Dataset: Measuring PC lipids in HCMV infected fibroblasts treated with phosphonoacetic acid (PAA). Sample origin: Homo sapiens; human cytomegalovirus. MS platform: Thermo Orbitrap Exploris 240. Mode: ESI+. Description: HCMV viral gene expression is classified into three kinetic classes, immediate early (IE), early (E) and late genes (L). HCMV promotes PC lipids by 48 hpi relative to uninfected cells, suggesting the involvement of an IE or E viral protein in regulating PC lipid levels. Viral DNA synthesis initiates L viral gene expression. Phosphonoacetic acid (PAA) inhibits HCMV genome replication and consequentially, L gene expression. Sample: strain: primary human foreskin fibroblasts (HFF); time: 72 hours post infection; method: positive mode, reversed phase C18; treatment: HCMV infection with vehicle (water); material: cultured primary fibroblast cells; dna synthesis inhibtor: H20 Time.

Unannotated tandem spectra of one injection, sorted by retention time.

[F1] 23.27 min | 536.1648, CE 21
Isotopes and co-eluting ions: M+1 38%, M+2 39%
149.086|184 281.050|195 299.062|484 339.703|181 362.129|179 415.036|233 459.482|206 472.333|184 513.978|174 536.167|999

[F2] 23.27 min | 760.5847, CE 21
96.033|209 149.045|463 184.073|999 221.084|296 239.095|234 240.749|218 281.051|421 282.053|193 295.102|241 299.062|775 300.061|340 301.060|414 313.682|203 341.017|228 343.016|245 356.069|210 357.067|357 359.029|261 361.029|341 415.037|318 416.038|213 417.034|393 429.088|296 431.087|288 505.103|495 509.839|189 569.129|203 760.580|498

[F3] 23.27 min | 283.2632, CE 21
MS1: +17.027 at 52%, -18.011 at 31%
52.266|427 54.003|370 54.330|487 86.290|414 94.639|346 106.235|360 112.710|371 129.426|435 129.662|337 134.709|418 143.627|381 165.715|389 207.495|372 256.405|369 283.263|999

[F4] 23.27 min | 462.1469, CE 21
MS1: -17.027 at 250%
51.508|892 53.119|901 65.638|927 72.600|999 104.886|879 127.587|799 132.193|931 164.933|953 174.376|844 286.394|965

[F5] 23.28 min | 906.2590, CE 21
115.075|748 119.137|784 168.043|815 178.848|999 179.023|924 293.100|836

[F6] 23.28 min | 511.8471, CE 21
60.347|819 62.243|960 62.420|753 73.792|858 78.046|817 92.272|884 136.484|951 162.696|866 170.441|854 181.476|933 224.749|999

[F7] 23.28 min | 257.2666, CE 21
60.022|70 108.984|69 191.980|62 195.012|75 257.267|999

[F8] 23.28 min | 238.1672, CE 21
52.903|57 64.038|56 131.086|192 132.089|229 213.177|73 224.792|60 238.167|999

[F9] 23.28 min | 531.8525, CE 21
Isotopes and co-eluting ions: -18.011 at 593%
94.002|913 124.022|887 205.852|931 512.868|999

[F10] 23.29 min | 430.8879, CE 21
97.071|133 98.984|131 158.964|396 190.810|155 203.086|999 208.954|206 294.878|265 430.888|247

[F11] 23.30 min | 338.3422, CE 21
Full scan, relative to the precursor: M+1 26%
52.326|131 52.440|122 69.369|135 70.807|151 143.581|135 199.590|131 202.090|240 217.578|145 255.489|137 256.263|223 268.605|162 338.341|999

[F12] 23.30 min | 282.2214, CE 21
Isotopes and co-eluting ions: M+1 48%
90.977|294 104.039|166 164.999|183 203.086|999 223.023|171 250.243|176 270.902|167 282.221|980

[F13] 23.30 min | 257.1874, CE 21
66.015|69 89.007|63 109.024|63 154.923|75 183.940|67 257.188|999

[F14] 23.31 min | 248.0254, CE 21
156.803|126 174.973|209 203.086|625 248.025|999

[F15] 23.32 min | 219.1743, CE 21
79.970|61 185.919|64 219.174|999

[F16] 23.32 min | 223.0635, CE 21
52.078|198 55.059|210 113.011|184 149.023|265 175.029|202 223.063|999

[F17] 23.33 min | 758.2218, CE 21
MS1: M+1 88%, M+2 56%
149.045|61 167.056|26 184.074|34 193.892|21 203.085|125 221.084|35 225.043|62 239.095|66 281.051|134 299.062|274 341.019|45 344.975|30 355.071|129 359.029|163 415.036|146 429.088|104 475.003|33 503.108|118 758.222|999

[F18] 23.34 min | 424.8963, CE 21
88.125|423 95.952|380 158.964|999 203.071|662 263.722|389 313.332|484

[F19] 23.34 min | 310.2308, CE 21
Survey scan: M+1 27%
63.075|123 81.004|136 81.905|130 90.977|128 125.107|276 137.845|147 151.044|162 154.166|143 177.047|153 203.085|999 207.186|582 310.232|809

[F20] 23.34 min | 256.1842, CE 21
66.929|12 81.993|13 109.893|11 126.900|13 136.872|13 194.009|124 203.085|70 256.184|999

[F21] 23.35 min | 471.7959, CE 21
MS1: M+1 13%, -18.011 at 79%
54.764|890 67.442|935 70.342|999 82.008|851 91.597|879 97.757|885 164.497|830 203.814|902 274.931|945

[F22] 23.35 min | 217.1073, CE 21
56.970|50 155.070|185 173.081|139 217.108|999

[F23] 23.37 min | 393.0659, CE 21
92.891|375 115.843|396 149.024|999 150.027|709 309.850|353 311.268|412

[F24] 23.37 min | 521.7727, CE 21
67.009|159 69.073|165 176.220|169 203.085|999 330.845|242 521.771|204

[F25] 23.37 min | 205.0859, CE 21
56.896|344 57.070|394 120.158|426 129.101|367 141.038|322 149.023|999

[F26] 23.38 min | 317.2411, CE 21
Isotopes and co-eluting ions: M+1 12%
102.128|969 133.918|218 170.900|200 203.086|999 229.957|198

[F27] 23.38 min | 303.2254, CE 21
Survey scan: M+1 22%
102.128|999 111.111|251 133.066|289 142.071|260

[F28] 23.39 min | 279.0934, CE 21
61.912|89 75.984|83 108.094|84 130.104|80 149.023|999 150.115|87 167.034|263 213.228|89 215.138|82 251.070|118 279.093|766

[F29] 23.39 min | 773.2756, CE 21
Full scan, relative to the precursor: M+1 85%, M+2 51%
140.004|523 145.871|537 175.856|552 222.842|564 242.750|555 245.172|540 305.284|556 492.006|618 567.801|586 722.205|670 727.325|537 773.279|999

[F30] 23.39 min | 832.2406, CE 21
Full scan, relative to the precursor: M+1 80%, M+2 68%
221.085|131 235.172|37 239.096|92 281.051|113 287.834|39 299.062|153 309.866|41 327.136|37 341.019|50 355.070|570 359.027|53 415.038|97 429.088|44 832.241|999

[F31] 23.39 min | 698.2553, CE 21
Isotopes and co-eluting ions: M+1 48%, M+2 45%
119.883|106 149.045|142 160.109|104 221.085|294 225.044|181 239.095|245 295.103|323 316.213|120 330.205|125 369.122|168 698.256|999

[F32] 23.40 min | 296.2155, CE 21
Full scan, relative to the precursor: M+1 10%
59.990|46 69.896|57 90.977|240 125.107|236 150.846|46 207.186|461 211.921|53 274.135|47 296.216|999

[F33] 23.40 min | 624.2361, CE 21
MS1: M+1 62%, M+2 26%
70.997|224 149.045|290 221.084|408 225.043|377 226.052|231 244.214|253 291.079|215 295.103|257 318.385|226 394.159|265 445.809|214 447.737|222 541.318|232 624.234|999

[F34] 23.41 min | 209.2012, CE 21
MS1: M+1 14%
149.023|28 150.903|21 193.886|17 209.201|999

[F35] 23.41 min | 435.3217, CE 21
55.056|150 61.803|157 72.106|153 85.696|148 125.196|143 202.078|999

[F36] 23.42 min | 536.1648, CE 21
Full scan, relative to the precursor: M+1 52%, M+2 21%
110.040|154 169.000|140 202.078|999 203.085|151 262.063|160 281.051|147 299.062|415 415.038|208 503.108|172 536.165|662

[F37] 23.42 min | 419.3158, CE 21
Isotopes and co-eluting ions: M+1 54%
66.087|222 113.847|210 123.901|194 138.984|199 162.020|214 202.078|999 211.029|228

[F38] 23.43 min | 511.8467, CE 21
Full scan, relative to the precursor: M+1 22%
56.972|187 61.028|189 71.955|202 102.945|211 128.142|202 131.951|198 146.012|193 202.078|999 203.084|301 206.206|168 410.998|179 445.844|199 503.207|192

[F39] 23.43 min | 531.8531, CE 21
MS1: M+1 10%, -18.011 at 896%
167.040|155 175.798|151 202.078|999 365.294|151

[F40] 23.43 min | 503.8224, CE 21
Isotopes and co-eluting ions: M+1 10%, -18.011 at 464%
69.748|143 70.156|141 70.328|139 72.208|154 77.381|146 83.123|135 110.532|145 141.376|152 148.272|148 202.078|999 214.629|158 216.303|145 371.814|152

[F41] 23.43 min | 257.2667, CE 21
76.063|75 83.895|60 94.089|74 98.090|71 115.957|72 127.950|67 157.062|68 186.217|64 202.078|305 257.267|999

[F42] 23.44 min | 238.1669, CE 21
60.973|61 61.001|63 131.086|141 132.089|244 167.986|63 180.991|64 202.077|380 238.167|999

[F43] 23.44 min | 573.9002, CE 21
61.022|157 79.995|137 81.924|135 94.127|144 104.125|135 172.981|143 177.109|163 202.077|999 229.179|150 326.853|149

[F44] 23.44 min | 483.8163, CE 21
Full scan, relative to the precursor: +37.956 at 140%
71.008|168 96.958|194 191.825|181 202.077|999 238.003|217 244.751|169 329.990|227 382.236|183 390.340|186

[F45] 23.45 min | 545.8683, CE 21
89.016|187 199.003|188 202.077|999 228.772|178 260.113|203 289.044|187 350.333|198 353.031|186

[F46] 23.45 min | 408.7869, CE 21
76.012|216 202.078|999 316.709|245 381.140|201

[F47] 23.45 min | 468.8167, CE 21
129.128|198 153.826|236 181.058|209 202.077|999 396.810|208

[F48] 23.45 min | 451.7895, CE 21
60.081|269 103.076|167 202.078|999 265.725|173 273.861|165

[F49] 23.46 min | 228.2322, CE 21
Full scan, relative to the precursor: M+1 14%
203.085|509 224.074|58 225.973|73 228.232|999

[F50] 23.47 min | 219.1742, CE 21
78.059|56 115.001|52 219.174|999

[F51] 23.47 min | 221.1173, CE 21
50.018|91 60.965|89 90.977|100 221.117|999
